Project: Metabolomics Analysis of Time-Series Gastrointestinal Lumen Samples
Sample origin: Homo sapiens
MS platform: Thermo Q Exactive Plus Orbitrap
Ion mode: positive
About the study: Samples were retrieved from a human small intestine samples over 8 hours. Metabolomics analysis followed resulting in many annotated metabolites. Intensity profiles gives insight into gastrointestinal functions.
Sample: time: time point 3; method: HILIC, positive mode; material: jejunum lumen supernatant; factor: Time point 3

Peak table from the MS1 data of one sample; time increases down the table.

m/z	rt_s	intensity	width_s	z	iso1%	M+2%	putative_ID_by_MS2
118.0653	310	3.4e6	14	-	-	-
508.3635	311	6.5e6	3	1	32	6	C29H50NO6+
525.3910	311	4.8e6	3	1	32	6	C29H53N2O6+
553.4225	311	3.8e6	4	1	36	7	C31H57N2O6+
88.0759	311	3.3e6	2	-	-	-
472.3432	311	3.1e6	3	1	28	6
158.0274	312	8.1e6	315	-	-	-
498.2895	314	1.2e7	4	1	30	3
392.2553	314	8.1e6	3	1	22	3	C21H34N3O4+
495.3804	318	7.1e6	13	1	33	7	C28H51N2O5+
104.1068	318	4.3e6	3	-	-	-	C5H14NO [M]+
118.0654	318	3.0e6	7	-	-	-
88.0759	319	3.2e6	5	-	-	-
83.0606	320	5.5e6	3	-	-	-
122.0967	320	5.0e6	5	-	-	-	C8H12N+
113.1637	321	8.0e7	4	1	4	-
482.2946	321	8.2e6	3	1	26	3
464.2840	321	5.8e6	3	1	30	4
416.3169	321	3.1e7	3	1	28	4	C26H42NO3+
104.1072	321	2.1e8	4	1	6	-	C5H14NO [M]+
100.0759	322	8.9e6	25	-	-	-
108.1323	322	5.6e6	2	1	6	-
83.0605	322	4.8e6	10	-	-	-
118.0654	326	3.1e6	9	-	-	-
88.0759	326	3.1e6	4	-	-	-
544.3411	327	1.5e7	2	1	32	-
524.3724	327	8.4e6	2	1	29	6	C26H55NO7P+
546.3572	327	2.7e6	2	1	32	-
522.3567	328	3.6e7	2	1	29	-	C26H53NO7P+
542.3251	329	2.9e6	2	1	26	-	C26H50NNaO7P+
510.3567	329	5.0e6	2	1	29	5
520.3409	330	5.9e7	2	1	29	-	C26H50NO7P [M+H]+
496.3409	331	2.1e8	2	1	26	5	C24H51NO7P+
595.3505	331	2.2e7	4	1	36	8
184.0738	331	2.8e6	2	-	-	-
517.3318	332	1.8e8	3	1	30	-
464.2840	332	1.5e8	3	1	29	3
482.2947	332	7.8e7	3	1	29	3
568.3413	332	1.7e7	2	1	36	-
500.3052	332	1.6e8	3	1	30	4
544.3411	333	1.3e8	2	1	30	-	LPC 20:4, C28H50NO7P [M+H]+
494.3254	333	7.2e6	3	1	28	-
593.3349	333	6.4e6	4	1	42	-
591.3192	333	4.1e6	4	1	37	-
548.3727	333	3.2e6	2	1	31	-
524.3722	333	8.6e7	2	1	28	5	LPC 18:0, C26H54NO7P [M+H]+
546.3568	333	2.6e7	2	1	28	-
60.4809	333	3.9e6	2	-	-	-
522.3565	335	2.7e8	2	1	29	-
542.3252	335	2.6e7	2	1	31	-	C26H50NNaO7P+
122.0967	335	3.5e6	5	-	-	-	C8H12N+
130.5865	335	2.9e6	2	-	-	-
510.3568	335	3.9e7	2	1	27	5
468.3096	336	3.1e6	2	1	19	-	C22H47NO7P+
520.3408	336	3.8e8	2	1	29	-
130.0827	336	4.3e6	2	-	-	-
508.3409	336	3.2e6	2	1	42	-
518.3248	337	1.6e7	3	1	29	-	C24H50NNaO7P+
124.0827	337	8.5e6	1	-	-	-
465.2508	337	5.7e6	2	1	26	-
118.0653	337	2.7e6	3	-	-	-
496.3409	337	9.0e8	3	1	27	5	C24H51NO7P+
124.0857	337	6.2e6	3	-	-	-
554.3944	337	5.2e6	3	1	25	-
496.5429	337	3.0e6	3	1	28	-
83.0605	338	3.0e6	4	-	-	-
494.3255	339	6.3e7	2	1	26	-
575.3739	339	3.2e7	2	1	32	6	C29H55N2O7S+
482.3254	339	2.1e7	2	1	25	4
558.3474	339	5.8e6	2	1	33	7	C29H52NO7S+
540.3367	339	5.5e6	2	1	36	-	C29H50NO6S+
522.3261	339	4.7e6	2	1	29	-
773.3049	339	4.0e6	10	1	48	11	C40H45N4O12+
504.3153	339	3.1e6	2	1	35	9	C29H46NO4S+
85.1324	340	2.8e7	3	1	3	-
526.2660	340	3.3e6	2	1	25	-	C26H40NO10+
83.0606	341	3.2e6	5	-	-	-
88.0759	341	3.0e6	8	-	-	-
468.3097	342	2.4e7	2	1	24	4	LPC 14:0, C22H46NO7P [M+H]+
118.0654	342	2.7e6	7	-	-	-
279.1712	342	1.1e7	3	1	16	2
100.0759	342	7.9e6	13	-	-	-
122.0967	342	3.7e6	7	-	-	-	C8H12N+
88.0759	343	2.9e6	5	-	-	-
247.1448	343	2.7e6	2	1	16	-	Hypaphorine, C14H18N2O2 [M+H]+
83.0606	344	3.2e6	8	-	-	-
158.0274	344	7.7e6	19	-	-	-
556.3319	344	4.7e6	2	1	34	5
464.3019	345	6.2e6	4	1	30	3
83.0606	345	2.9e6	2	-	-	-
122.0967	347	3.4e6	3	-	-	-	C8H12N+
279.1712	347	1.4e7	3	1	15	2	C15H23N2O3+
466.2998	349	5.7e6	2	1	31	-	C26H44NO4S+
581.2940	349	4.5e6	2	1	31	8
482.3253	349	3.5e6	2	1	49	10
415.2924	350	3.0e6	2	1	22	-	C20H39N4O5+
83.0606	350	2.8e6	2	-	-	-
466.2940	352	7.0e6	2	1	22	-
628.3147	352	5.6e6	2	1	38	9	C35H42N5O6+
122.0967	352	3.4e6	4	-	-	-	C8H12N+
260.1613	352	3.2e6	2	1	12	-	C11H22N3O4+
88.0759	352	3.1e6	4	-	-	-
83.0605	352	2.8e6	6	1	6	-
454.2939	353	7.0e6	2	1	23	3	LPE 16:0, C21H44NO7P [M+H]+
130.0979	354	5.9e6	3	1	6	2	C5H12N3O+
118.0654	354	2.8e6	5	-	-	-
344.2553	355	1.3e7	3	1	17	2	C17H34N3O4+
402.3085	355	2.7e6	4	1	21	3
145.1088	358	4.8e6	3	1	5	-
122.0967	359	3.4e6	7	-	-	-	C8H12N+
88.0759	359	2.9e6	16	-	-	-
118.0654	360	2.8e6	5	-	-	-
466.3174	360	4.9e6	3	1	30	5
500.3454	361	4.1e6	2	1	26	5	C24H46N5O6+
100.0759	364	7.9e6	32	-	-	-
265.1191	365	6.8e6	3	1	16	1
161.0925	369	5.5e6	2	1	6	-	C6H13N2O3+
158.0274	369	7.4e6	104	-	-	-
318.1821	370	2.3e7	3	1	18	2
423.2037	370	3.5e6	2	1	21	-
245.1866	373	4.1e7	4	1	13	1
265.1554	374	6.8e6	3	1	15	1	C14H21N2O3+
710.4965	375	5.4e6	2	1	43	10
654.3514	375	4.1e6	2	1	41	10	C34H48N5O8+
524.3705	376	1.9e7	3	1	27	6
510.3547	376	4.8e6	2	1	25	-
466.3173	377	7.1e8	4	1	29	5	glycocholic acid, C26H43NO6 [M+H]+
448.3067	377	2.1e8	4	1	27	5	glycocholic acid, C26H43NO6 [M+H-H2O]+
430.2961	377	1.5e8	4	1	28	5	C26H40NO4+
412.2855	377	5.2e7	4	1	27	5	C26H38NO3+
116.5769	377	7.6e6	4	-	-	-
116.5796	377	5.0e6	4	-	-	-
91.0544	377	3.4e6	2	-	-	-
337.2533	377	3.1e6	4	1	30	-	C24H33O+
115.0545	377	2.7e6	3	-	-	-
483.3438	377	2.1e8	4	1	29	5	C26H47N2O6+
128.0623	377	3.2e6	3	1	15	-
533.3266	377	1.7e8	3	1	29	5
516.3000	377	2.8e7	3	1	31	4
498.2893	377	2.8e7	3	1	29	3
480.2787	377	1.8e7	3	1	31	4
462.2683	377	1.1e7	3	1	30	-
100.0759	379	7.0e6	2	-	-	-
118.0654	379	2.8e6	13	-	-	-
279.1711	381	5.6e6	3	1	19	-	C15H23N2O3+
744.4810	381	3.4e6	3	1	41	14
140.0901	382	2.1e8	3	1	7	-
511.3756	383	1.2e7	10	1	33	6
547.3062	383	5.8e6	3	1	33	8
427.2926	383	3.0e6	4	1	22	-	C21H39N4O5+
432.3120	384	1.3e7	3	1	31	5
414.3013	384	8.4e6	3	1	30	4	C26H40NO3+
74.0966	385	3.7e6	6	-	-	-
100.0759	386	7.8e6	36	-	-	-
118.0654	387	2.7e6	8	-	-	-
263.1432	388	6.1e6	3	1	12	4	C11H23N2O3S+
74.0966	389	4.9e6	6	-	-	-
74.0966	394	5.7e6	5	-	-	-
304.1665	395	2.8e6	3	1	15	-
576.3408	398	3.4e6	3	1	32	7	C29H46N5O7+
88.0759	400	2.7e6	4	-	-	-
464.1928	401	4.2e6	3	1	25	4	C23H30NO9+
413.2769	402	4.9e6	4	1	24	3
74.0966	406	1.2e7	3	-	-	-
265.1554	407	9.7e6	3	1	15	1	C14H21N2O3+
231.1709	408	1.1e7	4	1	12	1
74.0966	409	1.3e7	4	-	-	-
74.0966	410	1.5e7	3	1	5	-
74.0966	411	1.4e7	2	1	5	-
295.1661	412	2.7e6	3	1	21	-	C15H23N2O4+
393.2142	415	3.9e6	2	1	22	3
74.0966	416	1.9e7	3	-	-	-
111.0919	416	5.1e6	9	1	7	-
74.0966	418	2.2e7	6	-	-	-
118.0654	418	2.8e6	4	-	-	-
205.0977	418	5.1e7	3	1	12	1
188.0711	418	2.3e7	3	1	12	-
227.0797	418	3.8e6	3	1	12	-
409.1880	418	3.7e6	2	1	22	-	C22H25N4O4+
213.1481	419	1.2e7	2	1	13	-
212.1418	419	3.7e6	3	-	-	-
195.1152	419	3.5e6	2	-	-	-
166.0867	420	1.4e8	3	1	10	-	C9H12NO2+
120.0811	420	4.5e7	2	1	8	-	C8H10N+
380.2189	420	9.7e6	2	1	19	3
100.0759	420	6.8e6	18	-	-	-
103.0545	420	4.0e6	3	1	7	-
174.1370	420	2.2e7	2	1	10	-
128.1313	420	4.6e6	2	1	7	-
332.2188	420	3.1e6	2	1	19	-
359.2298	420	2.8e6	2	1	17	-
111.0920	421	3.9e6	9	-	-	-
385.2455	421	3.5e6	2	1	22	-	C18H33N4O5+
74.0966	422	2.3e7	2	-	-	-
74.0966	424	2.4e7	2	1	5	-
122.9248	426	3.7e6	2	-	-	-
74.0966	427	2.4e7	3	1	6	-
86.0966	427	9.9e6	1	1	13	-
132.1022	427	8.0e7	2	1	6	-
86.0966	427	2.2e7	2	1	6	-
